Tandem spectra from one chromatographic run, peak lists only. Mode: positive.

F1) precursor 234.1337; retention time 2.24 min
strong (>30%): 217.1071
medium (5-30%): 55.0550 83.0499 101.0602 111.0445 155.0703 173.0809 199.0966
weak (<5%): 88.0222 89.0601 129.0545

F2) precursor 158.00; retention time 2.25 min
strong (>30%): 97.0081 125.0027
medium (5-30%): 78.9977 106.9923
weak (<5%): 139.0182 158.0026

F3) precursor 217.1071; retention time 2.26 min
strong (>30%): 83.0498 111.0444 155.0702 173.0809 217.1070
medium (5-30%): 55.0551 89.0603 101.0602 127.0751 129.0547 173.0135 199.0965
weak (<5%): 55.9352 59.0498 85.0653 89.0238 98.0605 99.0444 113.0601

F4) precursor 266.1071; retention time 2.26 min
strong (>30%): 182.0495 266.1069
medium (5-30%): 134.0463 165.0233 248.0967
weak (<5%): 152.0564 231.0700

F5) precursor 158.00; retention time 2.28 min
strong (>30%): 97.0081 125.0027
medium (5-30%): 78.9977 106.9923 139.0182
weak (<5%): 158.0029

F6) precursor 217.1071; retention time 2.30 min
strong (>30%): 83.0497 111.0444 155.0702 173.0808 217.1069
medium (5-30%): 55.0550 89.0603 98.0608 101.0601 113.0600 127.0753 129.0548 173.0136 199.0965
weak (<5%): 66.8989 87.0446 130.0321

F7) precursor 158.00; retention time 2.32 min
strong (>30%): 97.0081 125.0027
medium (5-30%): 78.9977 106.9923
weak (<5%): 139.0181 158.0028

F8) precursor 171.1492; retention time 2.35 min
strong (>30%): 72.0451 89.0715 171.1492
medium (5-30%): 55.0551 83.0862 97.0080 126.9557 148.0186
weak (<5%): 53.9399 69.0343 69.0706 88.9531 107.0858 111.0808 121.9499 130.0080 144.9661 147.9649

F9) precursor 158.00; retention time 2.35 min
strong (>30%): 97.0081 125.0027
medium (5-30%): 78.9977 106.9924 139.0182
weak (<5%): 158.0027

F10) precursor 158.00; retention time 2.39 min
strong (>30%): 97.0081 125.0027
medium (5-30%): 78.9977 106.9923
weak (<5%): 139.0182 158.0029

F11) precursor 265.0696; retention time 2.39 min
strong (>30%): 265.0701
weak (<5%): 224.0640 226.0434

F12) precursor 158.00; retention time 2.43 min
strong (>30%): 97.0081 125.0027
medium (5-30%): 78.9977 106.9923 139.0183
weak (<5%): 148.0187 158.0030

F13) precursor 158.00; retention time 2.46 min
strong (>30%): 97.0081 125.0027
medium (5-30%): 78.9977 106.9923 139.0181
weak (<5%): 148.0183 158.0028

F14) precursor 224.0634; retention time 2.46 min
strong (>30%): 155.9747 177.9561 200.9724 224.0644
medium (5-30%): 91.0580 93.0704 96.9381 102.9486 114.9484 132.9589 156.9825 165.0550 174.9928 208.0340 210.0119
weak (<5%): 51.9407 58.0659 73.0475 74.0471 79.0551 83.9298 85.9463 92.0572 121.0649 137.9641 141.9584 153.9589 158.9763 159.9456 159.9684 182.9625 196.1528 209.0118

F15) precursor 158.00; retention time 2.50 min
strong (>30%): 97.0081 125.0027
medium (5-30%): 78.9977 106.9923
weak (<5%): 111.0237 139.0182 158.0028

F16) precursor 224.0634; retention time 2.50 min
strong (>30%): 155.9747 200.9723 224.0642
medium (5-30%): 73.0473 93.0702 96.9380 102.9487 114.9483 132.9588 137.9640 156.9826 158.9763 165.0546 174.9933 177.9563 208.0335 210.0119
weak (<5%): 62.0190 79.0546 92.0568 95.0498 130.9819 153.9587 159.9456 159.9689 182.9615 209.0108

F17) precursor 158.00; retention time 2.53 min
strong (>30%): 97.0081 125.0027
medium (5-30%): 78.9977 106.9923
weak (<5%): 139.0182 158.0029

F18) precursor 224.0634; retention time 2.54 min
strong (>30%): 155.9747 200.9723 224.0641
medium (5-30%): 91.0578 93.0702 96.9379 114.9485 132.9586 156.9828 165.0541 174.9937 177.9563 208.0323 210.0115
weak (<5%): 52.0798 60.0817 62.0191 67.0228 73.0473 74.0472 79.0549 83.9304 95.0494 102.9486 119.0494 130.9819 131.9741 137.9640 141.9595 143.0160 150.0273 153.9589 158.9771 159.9456 182.9616 209.0113

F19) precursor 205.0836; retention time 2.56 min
strong (>30%): 205.0835
medium (5-30%): 87.0447 97.0085 113.9642 125.0031 139.0185 149.0239 152.9976 163.0186 181.0294
weak (<5%): 55.9355 58.8920 69.0931 72.9379 90.9485 101.9149 121.1010 128.9511 131.9745 146.9617 181.9526

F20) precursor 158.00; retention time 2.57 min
strong (>30%): 97.0081 125.0027
medium (5-30%): 78.9977 106.9923 139.0182
weak (<5%): 111.0237 148.0184 158.0028

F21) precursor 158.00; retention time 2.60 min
strong (>30%): 97.0081 125.0028
medium (5-30%): 78.9977 106.9924 139.0183
weak (<5%): 158.0029

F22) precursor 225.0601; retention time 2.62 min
strong (>30%): 182.0836 225.0621
medium (5-30%): 73.0473 91.0581 156.9760 178.9569 201.9731 202.0388 209.0120 209.0298 211.0078
weak (<5%): 99.9713 104.9215 116.0087 132.9587 174.1247 178.9838 183.0916 184.0278 207.1727

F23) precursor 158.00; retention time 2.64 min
strong (>30%): 97.0081 125.0027
medium (5-30%): 78.9977 106.9923 139.0182
weak (<5%): 148.0185 158.0028

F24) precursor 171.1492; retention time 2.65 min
strong (>30%): 72.0451 89.0715 171.1492
medium (5-30%): 55.0550 83.0862 126.9559 148.0186
weak (<5%): 53.9399 69.0705 88.9529 93.0579 97.0079 103.9398 107.0861 111.0446 120.0235 125.0965 129.9517 130.0079 144.9658 153.0912

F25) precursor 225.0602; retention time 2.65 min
strong (>30%): 225.0621
medium (5-30%): 91.0580 156.9752 178.9575 201.9726 209.0116 209.0294 211.0081
weak (<5%): 73.0475 75.0442 75.9493 83.0862 84.9602 91.0641 105.1327 115.9486 133.9593 157.9828 177.9575 182.0845 202.0377

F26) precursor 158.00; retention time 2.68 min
strong (>30%): 97.0081 125.0027
medium (5-30%): 78.9977 106.9923
weak (<5%): 139.0182 148.0185 158.0027

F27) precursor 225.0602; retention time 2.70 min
strong (>30%): 211.0083 225.0619
medium (5-30%): 73.0475 91.0579 156.9756 178.9568 201.9740 202.0388 209.0117 209.0297
weak (<5%): 84.0452 84.9604 84.9665 130.1331 157.9836

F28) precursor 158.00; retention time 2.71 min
strong (>30%): 97.0081 125.0028
medium (5-30%): 78.9977 106.9924 139.0182
weak (<5%): 148.0186 158.0028

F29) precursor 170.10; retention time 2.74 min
strong (>30%): 128.9509 146.9614 170.0963
medium (5-30%): 55.9352 88.9692 92.0500 93.0578 146.9807
weak (<5%): 70.9586 72.9378 87.9448 105.9556 111.9852 113.9639 114.9716 123.9656 128.9711 160.9776

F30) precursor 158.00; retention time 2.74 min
strong (>30%): 97.0081 125.0027
medium (5-30%): 78.9977 106.9923 139.0182
weak (<5%): 158.0030

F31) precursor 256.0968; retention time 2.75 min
strong (>30%): 182.0964 210.0916 228.1019
medium (5-30%): 115.0549 165.0699 167.0729 180.0803 256.0963
weak (<5%): 66.8885

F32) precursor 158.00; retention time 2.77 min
strong (>30%): 97.0081 125.0027
medium (5-30%): 78.9977 106.9924 139.0182
weak (<5%): 148.0188 158.0029

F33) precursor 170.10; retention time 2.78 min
strong (>30%): 128.9509 146.9614 170.0964
medium (5-30%): 55.9352 88.9690 92.0501 93.0579 114.9719 146.9803
weak (<5%): 70.9585 72.9377 105.9554 113.9638 128.9710 160.9769

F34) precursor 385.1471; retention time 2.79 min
strong (>30%): 385.1469
medium (5-30%): 195.0629 213.0734 281.0998 299.1103

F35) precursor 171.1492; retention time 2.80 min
strong (>30%): 72.0452 89.0716 171.1492
medium (5-30%): 55.0551 83.0863 97.0081 126.9555 148.0187
weak (<5%): 53.9399 69.0705 88.9530 93.0580 103.9398 120.0238 128.9509 130.0079 135.1168 144.9658 146.9608 147.9637

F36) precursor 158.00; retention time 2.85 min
strong (>30%): 97.0081 125.0027
medium (5-30%): 78.9977 106.9924 139.0182
weak (<5%): 148.0185 158.0031

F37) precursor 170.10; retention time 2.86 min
strong (>30%): 128.9510 146.9614 170.0964
medium (5-30%): 55.9353 88.9689 92.0501 93.0578 146.9806
weak (<5%): 70.9585 106.9793 113.9638 114.9716 123.9654 128.9710 160.9773

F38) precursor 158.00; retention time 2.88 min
strong (>30%): 97.0082 125.0028
medium (5-30%): 78.9977 106.9924 139.0184
weak (<5%): 148.0185 158.0029

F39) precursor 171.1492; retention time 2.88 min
strong (>30%): 72.0452 89.0715 171.1492
medium (5-30%): 55.0551 69.0707 83.0862 97.0081 126.9557 148.0183
weak (<5%): 53.9398 81.0705 88.9530 130.0082 144.9664 146.9612 147.9645

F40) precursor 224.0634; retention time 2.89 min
strong (>30%): 155.9748 177.9562 200.9724 224.0645
medium (5-30%): 93.0702 96.9379 102.9484 114.9486 132.9589 137.9641 156.9826 159.9462 165.0545 174.9930 208.0331 210.0117
weak (<5%): 62.0189 74.0467 88.0092 91.0538 91.0584 92.0572 113.9636 126.9725 142.9663 150.0272 153.9591 158.9763 159.9689 169.9898 182.9622 211.9896

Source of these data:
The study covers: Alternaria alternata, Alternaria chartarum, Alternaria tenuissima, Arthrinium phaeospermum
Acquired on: Q Exactive Plus
Preparation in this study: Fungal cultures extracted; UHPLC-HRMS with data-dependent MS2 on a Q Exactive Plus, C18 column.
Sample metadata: method: UHPLC-HRMS ddMS2 C18 Q Exactive Plus
Data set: environmental fungi dataset 01
Accession: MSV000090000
